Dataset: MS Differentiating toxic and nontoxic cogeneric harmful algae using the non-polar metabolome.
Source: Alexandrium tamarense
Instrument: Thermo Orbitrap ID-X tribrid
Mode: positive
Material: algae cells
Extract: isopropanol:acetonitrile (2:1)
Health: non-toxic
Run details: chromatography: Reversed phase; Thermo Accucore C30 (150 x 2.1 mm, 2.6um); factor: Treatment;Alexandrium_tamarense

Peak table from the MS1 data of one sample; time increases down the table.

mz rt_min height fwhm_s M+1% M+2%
871.620 2.97 2.2e6 3 65 21
391.366 2.97 1.5e6 3 27 -
710.578 2.97 1.2e6 4 43 -
413.421 2.97 9.5e5 4 30 -
759.743 2.97 7.4e5 3 55 -
601.444 2.97 5.8e5 3 - -
413.266 2.97 4.8e5 3 - -
793.487 2.98 2.6e6 3 55 13
846.609 2.98 1.4e6 4 53 -
561.451 2.98 5.6e5 7 49 -
596.489 2.98 5.5e5 5 - -
855.594 2.99 1.1e6 4 - -
816.562 2.99 7.4e5 4 - -
624.520 2.99 6.2e5 4 36 -
833.460 2.99 3.9e5 6 - -
720.541 2.99 4.0e6 4 43 10
1006.698 2.99 3.9e6 4 68 21
1228.705 2.99 1.8e6 4 76 27
852.599 2.99 1.2e6 4 60 -
800.531 2.99 5.5e5 3 35 -
982.698 2.99 5.4e5 6 96 -
1583.027 2.99 4.5e5 3 126 -
732.541 3.00 2.9e6 3 54 11
1611.984 3.00 2.5e6 4 121 59
706.719 3.00 1.4e6 5 59 -
882.609 3.00 1.4e6 3 53 24
839.542 3.00 1.2e6 3 - -
896.625 3.00 1.1e6 3 51 -
978.703 3.00 6.7e5 3 70 -
574.468 3.01 3.3e6 3 42 9
1002.615 3.01 3.3e6 4 66 21
771.588 3.01 2.9e6 3 48 -
633.452 3.01 2.1e6 3 41 -
830.614 3.01 1.7e6 7 - -
1163.881 3.01 1.7e6 3 88 27
838.527 3.01 1.0e6 3 43 -
746.536 3.01 8.0e5 3 43 -
331.227 3.01 7.4e5 3 - -
762.531 3.01 6.9e5 5 49 -
780.518 3.01 6.3e5 3 58 -
419.316 3.01 6.3e5 10 28 -
870.588 3.01 6.0e5 3 73 -
853.560 3.01 6.0e5 4 - -
359.258 3.01 5.4e5 3 - -
577.446 3.01 4.8e5 5 - -
621.473 3.01 4.6e5 3 41 -
858.609 3.01 4.0e5 4 - -
752.589 3.02 1.8e6 3 47 -
1651.021 3.02 1.1e6 3 110 60
854.542 3.02 9.1e5 4 55 -
829.584 3.02 8.7e5 4 55 -
1751.052 3.02 7.4e5 3 122 67
508.556 3.02 7.2e5 4 - -
795.505 3.02 6.2e5 3 - -
861.480 3.02 5.1e5 4 - -
961.511 3.02 4.2e5 6 - -
859.523 3.02 3.9e5 3 - -
736.573 3.03 3.1e6 4 45 -
824.531 3.03 2.9e6 4 45 12
828.599 3.04 1.6e6 4 58 31
796.573 3.04 1.3e6 4 50 -
842.593 3.04 5.2e5 4 - -
894.173 3.04 4.5e5 3 - -
666.552 3.05 2.2e6 3 39 11
756.493 3.05 2.0e6 4 36 -
324.326 3.05 1.1e6 3 17 -
662.499 3.05 5.2e5 9 - -
744.520 3.05 3.9e5 6 - -
684.541 3.06 4.1e6 5 43 9
740.604 3.06 1.9e6 6 37 -
978.615 3.06 1.9e6 3 60 18
830.509 3.06 1.4e6 3 45 -
173.448 3.06 9.9e5 8 - -
829.487 3.06 4.6e5 3 - -
726.588 3.07 2.7e6 6 50 -
839.600 3.07 1.9e6 4 54 -
661.465 3.07 1.2e6 3 66 -
909.679 3.07 4.2e5 3 81 -
793.486 3.08 2.1e6 3 43 -
1071.607 3.08 1.0e6 3 58 -
868.570 3.09 2.6e6 2 62 -
338.342 3.09 1.3e6 9 28 -
675.676 3.09 7.9e5 3 - -
660.505 3.09 7.4e5 3 - -
350.342 3.09 4.2e5 4 - -
800.520 3.09 3.9e5 2 - -
708.562 3.10 2.2e6 4 56 -
462.415 3.10 7.2e5 2 - -
852.561 3.10 4.9e5 9 - -
628.912 3.10 4.0e5 5 - -
1521.046 3.11 4.0e5 3 - -
1439.022 3.12 3.8e6 3 65 38
635.467 3.12 2.0e6 4 45 -
333.242 3.12 1.4e6 3 - -
173.449 3.12 1.3e6 5 - -
884.625 3.12 1.2e6 3 50 -
925.532 3.12 8.1e5 4 62 -
1499.064 3.12 6.2e5 2 - -
742.562 3.12 5.7e5 5 - -
898.640 3.12 5.7e5 4 79 -
1446.955 3.12 4.2e5 5 - -
780.353 3.12 4.0e5 4 - -
670.468 3.13 2.2e6 4 48 -
840.543 3.13 1.3e6 4 41 -
835.476 3.13 9.5e5 3 - -
760.573 3.13 8.6e5 4 - -
784.573 3.13 6.4e5 6 - -
1850.697 3.13 4.8e5 5 - -
622.525 3.14 4.2e6 4 48 -
826.546 3.14 3.2e6 4 59 15
798.588 3.14 7.4e5 5 38 -
797.520 3.14 6.2e5 4 - -
958.571 3.15 1.0e6 4 75 -
698.499 3.15 1.0e6 4 47 -
740.546 3.15 8.5e5 4 51 -
924.656 3.15 6.7e5 4 71 -
627.481 3.15 5.9e5 4 - -
831.501 3.15 5.1e5 3 - -
1150.707 3.15 4.5e5 2 - -
579.896 3.15 4.0e5 4 - -
686.557 3.16 4.2e6 3 33 7
832.524 3.16 4.1e6 4 64 15
605.420 3.16 1.2e6 3 38 -
1579.021 3.16 9.0e5 3 57 52
1028.630 3.16 6.1e5 3 83 -
610.447 3.16 4.9e5 3 - -
879.576 3.16 4.5e5 3 - -
838.546 3.17 3.8e6 3 52 15
832.593 3.17 2.1e6 4 53 -
930.646 3.17 2.0e6 6 59 22
876.656 3.17 9.9e5 6 62 -
616.515 3.17 7.9e5 3 35 -
587.410 3.17 7.3e5 3 - -
478.389 3.17 6.0e5 4 42 -
866.578 3.17 4.7e5 3 - -
752.538 3.17 4.4e5 3 - -
1386.921 3.17 4.2e5 2 - -
1547.987 3.17 4.0e5 2 - -
888.635 3.18 3.9e6 3 64 20
870.588 3.18 2.3e6 3 53 -
787.464 3.18 1.4e6 3 50 -
810.540 3.18 7.0e5 3 - -
331.227 3.18 6.3e5 3 - -
844.630 3.18 5.7e5 6 76 -
842.614 3.18 5.5e5 2 - -
710.491 3.18 4.9e5 2 - -
941.527 3.18 3.9e5 3 63 -
812.604 3.19 2.5e6 4 52 19
627.402 3.19 2.3e6 4 48 13
664.536 3.19 2.2e6 3 32 -
830.614 3.19 1.9e6 6 63 -
841.579 3.19 1.1e6 7 - -
797.556 3.19 5.0e5 3 38 74
814.583 3.20 4.0e6 3 55 -
848.604 3.20 5.6e5 3 - -
860.625 3.20 5.5e5 4 - -
1555.022 3.20 5.1e5 3 110 -
670.505 3.20 5.0e5 4 - -
914.651 3.20 4.6e5 2 - -
976.664 3.20 4.6e5 2 75 -
860.605 3.21 1.0e6 4 63 -
1116.668 3.21 9.5e5 4 64 -
1564.063 3.21 5.8e5 3 - -
907.568 3.21 5.7e5 3 - -
738.516 3.22 2.8e6 4 33 -
611.467 3.22 9.6e5 4 - -
642.473 3.22 4.4e5 9 41 -
770.557 3.22 1.1e6 9 - -
728.567 3.22 1.1e6 6 - -
1645.116 3.23 9.2e5 2 105 -
1767.185 3.24 2.1e6 3 78 -
218.276 3.24 4.9e5 3 - -
218.277 3.24 4.1e5 3 - -
578.499 3.25 4.0e6 4 38 -
788.604 3.25 3.4e6 3 54 -
838.619 3.25 2.1e6 3 64 -
173.448 3.25 1.7e6 4 - -
865.322 3.25 1.0e6 3 - -
879.978 3.25 9.4e5 4 - -
760.573 3.25 8.7e5 4 - -
866.310 3.25 5.1e5 3 - -
880.994 3.25 5.1e5 4 - -
1850.690 3.25 4.9e5 9 - -
377.284 3.26 1.1e6 3 - -
810.529 3.27 5.1e5 6 - -
766.504 3.30 1.2e6 4 - -
778.714 3.30 1.1e6 4 - -
797.563 3.30 6.7e5 4 - -
767.493 3.30 5.3e5 3 - -
193.268 3.30 5.3e5 3 - -
760.910 3.30 4.6e5 4 - -
1425.007 3.31 4.0e6 4 106 50
674.520 3.31 2.0e6 4 28 -
779.729 3.31 7.4e5 4 - -
616.515 3.32 2.7e6 4 57 -
1566.120 3.32 2.6e6 4 130 55
844.630 3.32 2.5e6 4 44 -
746.557 3.32 2.4e6 4 42 -
173.449 3.32 2.0e6 7 - -
607.436 3.32 8.6e5 4 - -
822.588 3.32 6.2e5 4 - -
855.594 3.33 1.9e6 3 64 -
716.568 3.33 1.9e6 3 54 -
698.499 3.33 1.9e6 4 39 -
740.546 3.33 1.3e6 6 60 -
388.357 3.33 9.9e5 4 - -
808.524 3.33 6.9e5 3 - -
770.558 3.33 5.2e5 3 - -
1400.983 3.33 1.0e6 2 - -
862.542 3.34 8.3e5 3 - -
941.527 3.34 6.1e5 2 - -
1402.989 3.34 4.2e5 2 - -
834.540 3.35 3.7e6 3 45 -
816.562 3.35 2.0e6 3 35 18
816.598 3.35 1.9e6 4 - -
629.418 3.35 8.2e5 3 - -
928.599 3.36 8.9e5 4 56 23
824.646 3.36 5.7e5 3 59 -
903.667 3.37 4.2e6 3 56 20
836.604 3.37 9.8e5 3 57 -
745.487 3.37 7.8e5 3 56 -
821.518 3.37 4.1e5 5 - -
834.572 3.38 9.2e5 4 61 -
814.583 3.38 5.0e5 4 67 -
652.551 3.38 5.0e5 7 - -
1595.049 3.39 4.2e5 3 72 -
811.497 3.40 2.6e6 4 51 12
539.428 3.40 8.4e5 4 36 -
1068.668 3.40 7.3e5 4 62 20
604.551 3.40 6.9e5 4 46 -
833.479 3.40 6.2e5 5 51 -
954.615 3.40 5.9e5 4 76 24
754.619 3.40 4.1e5 5 - -
734.750 3.40 4.0e5 6 56 -
442.473 3.41 2.9e6 6 34 5
470.504 3.41 1.9e6 4 35 -
562.504 3.41 1.2e6 4 42 -
712.572 3.41 6.1e5 6 - -
512.551 3.41 5.7e5 4 28 -
1190.231 3.41 5.1e5 2 71 -
815.805 3.42 3.9e6 3 47 11
419.397 3.42 3.3e6 4 25 4
854.584 3.42 3.1e6 4 51 -
1212.213 3.42 1.9e6 3 83 31
880.928 3.42 1.3e6 4 69 17
859.539 3.42 7.5e5 4 41 -
1185.923 3.42 6.2e5 3 71 32
485.516 3.42 6.1e5 4 26 -
977.839 3.42 6.1e5 3 88 -
455.468 3.42 6.0e5 4 - -
758.557 3.42 5.5e5 5 52 -
684.541 3.42 4.6e5 6 - -
748.572 3.43 3.1e6 5 48 14
441.453 3.43 2.5e6 4 31 -
835.641 3.43 1.6e6 4 54 18
629.475 3.43 5.2e5 4 46 -
863.599 3.43 4.5e5 6 55 -
576.483 3.44 7.3e5 4 27 -
616.461 3.44 5.1e5 4 38 -
1261.691 3.44 4.3e5 4 77 32
1256.736 3.44 2.0e6 4 78 37
536.588 3.44 4.8e5 8 - -
884.555 3.45 2.0e6 6 53 16
832.557 3.45 1.7e6 5 50 -
787.693 3.45 1.2e6 6 60 -
436.342 3.45 8.2e5 6 42 -
857.625 3.45 7.8e5 3 68 -
871.533 3.45 7.2e5 2 47 -
780.620 3.46 9.0e5 3 69 16
650.536 3.46 7.4e5 4 48 -
811.461 3.46 6.3e5 2 37 -
392.288 3.46 4.9e5 8 - -
642.473 3.46 4.1e5 3 - -
866.578 3.47 3.1e6 4 57 16
780.599 3.47 2.4e6 4 46 14
985.637 3.47 1.1e6 3 65 -
856.630 3.47 4.6e5 5 - -
943.662 3.48 1.4e6 4 53 19
654.509 3.48 1.0e6 3 38 17
724.572 3.48 1.0e6 4 46 -
605.478 3.48 8.5e5 5 48 -
810.573 3.48 4.3e5 4 - -
894.609 3.48 4.1e5 3 64 -
1164.723 3.49 1.6e6 4 61 23
899.672 3.49 9.0e5 4 62 -
1591.026 3.49 4.1e5 5 - -
1551.014 3.50 3.8e6 4 94 45
787.523 3.50 3.1e6 5 15 -
837.584 3.50 1.8e6 5 41 16
624.462 3.50 9.1e5 4 47 -
678.509 3.50 8.2e5 4 59 -
447.347 3.50 6.2e5 4 40 -
1585.569 3.51 3.8e6 4 177 -
789.479 3.51 2.8e6 7 44 12
1568.041 3.51 2.2e6 4 102 49
812.556 3.51 2.1e6 5 46 7
788.526 3.51 9.4e5 5 - -
854.602 3.51 7.8e5 4 41 -
523.472 3.51 7.5e5 4 43 -
868.618 3.51 6.6e5 5 50 -
952.687 3.51 6.1e5 4 63 -
1976.825 3.51 5.2e5 2 202 -
690.531 3.51 5.0e5 5 55 -
1210.813 3.52 9.7e5 3 56 -
922.677 3.52 7.2e5 6 67 26
852.635 3.52 5.5e5 3 47 -
1588.547 3.52 4.3e5 4 69 -
766.547 3.53 1.3e6 4 40 -
485.523 3.53 4.7e5 3 - -
820.593 3.53 4.4e5 3 - -
792.562 3.54 2.7e6 4 49 13
622.504 3.54 4.1e5 6 - -
930.615 3.55 9.8e5 4 51 -
800.605 3.56 9.2e5 3 - -
858.573 3.56 9.1e5 4 82 -
736.594 3.56 6.4e5 6 - -
835.568 3.56 5.8e5 8 51 -
842.578 3.57 2.4e6 4 81 -
878.618 3.57 5.6e5 3 - -
203.780 3.57 4.0e5 4 - -
173.448 3.58 1.8e6 4 - -
812.604 3.58 1.7e6 3 50 -
813.606 3.58 1.4e6 3 - -
807.574 3.58 1.4e6 4 56 -
1675.240 3.58 1.3e6 2 - -
821.270 3.58 1.2e6 4 - -
808.049 3.58 1.1e6 4 - -
1099.639 3.58 7.3e5 3 - -
1850.695 3.58 6.4e5 5 - -
822.286 3.58 6.3e5 6 - -
877.615 3.58 5.8e5 4 - -
674.536 3.58 4.8e5 10 - -
490.447 3.59 4.1e6 4 29 -
770.593 3.59 1.8e6 4 34 -
518.478 3.59 5.8e5 4 - -
906.615 3.60 6.2e5 3 - -
809.038 3.60 5.6e5 6 - -
883.533 3.61 9.4e5 4 52 -
905.515 3.61 8.6e5 4 57 -
654.509 3.61 5.3e5 4 - -
560.525 3.61 5.0e5 3 - -
840.635 3.62 3.8e6 5 71 -
907.558 3.62 1.4e6 4 - -
623.503 3.62 8.1e5 3 - -
700.551 3.62 4.7e5 4 - -
1477.079 3.63 8.3e5 3 96 -
1499.062 3.63 7.1e5 2 62 34
1472.015 3.63 5.9e5 3 - -
564.470 3.63 4.4e5 2 - -
770.578 3.64 3.1e6 3 43 13
553.390 3.64 1.4e6 4 42 -
563.467 3.64 6.8e5 3 - -
631.433 3.64 6.7e5 4 - -
423.431 3.64 6.7e5 11 - -
1636.096 3.64 5.6e5 3 - -
947.621 3.64 4.9e5 6 - -
650.557 3.64 4.2e5 2 - -
576.466 3.65 4.0e6 4 38 5
618.513 3.65 2.0e6 4 44 -
1495.085 3.65 2.0e6 3 89 60
632.528 3.65 1.5e6 4 44 -
907.608 3.65 1.2e6 3 55 -
939.512 3.65 9.4e5 4 71 -
842.641 3.65 8.4e5 4 - -
908.561 3.65 7.1e5 3 - -
1036.618 3.65 5.3e5 4 - -
604.461 3.65 5.3e5 3 - -
952.616 3.65 5.1e5 4 - -
966.682 3.66 2.3e6 4 52 23
698.499 3.66 2.1e6 4 37 -
936.586 3.66 6.4e5 3 85 -
851.599 3.67 1.5e6 5 56 -
795.573 3.67 1.4e6 5 52 14
768.578 3.67 1.1e6 4 43 -
786.624 3.67 7.7e5 4 65 16
1232.736 3.67 5.0e5 5 54 -
782.593 3.67 4.8e5 3 64 -
726.531 3.67 1.5e6 5 - -
624.462 3.67 5.2e5 6 51 -
391.284 3.68 1.5e6 10 29 -
680.525 3.68 1.0e6 4 39 -
657.449 3.68 7.7e5 5 58 -
664.494 3.68 7.2e5 4 52 19
940.687 3.68 6.2e5 9 74 -
411.431 3.68 6.0e5 4 32 -
892.593 3.68 6.0e5 4 51 -
740.604 3.68 3.9e5 4 40 -
800.604 3.69 2.8e6 3 - -
692.567 3.69 7.8e5 4 55 12
478.389 3.70 6.9e5 8 43 -
836.555 3.70 3.9e5 3 48 -
436.342 3.71 1.2e6 9 - -
640.588 3.71 7.4e5 4 44 -
865.638 3.71 6.8e5 4 63 19
492.405 3.71 4.2e5 8 33 -
858.645 3.72 3.1e6 10 49 14
924.692 3.72 1.5e6 7 58 20
703.505 3.72 7.8e5 4 42 -
865.615 3.72 4.9e5 4 37 -
1149.654 3.73 2.6e6 4 61 26
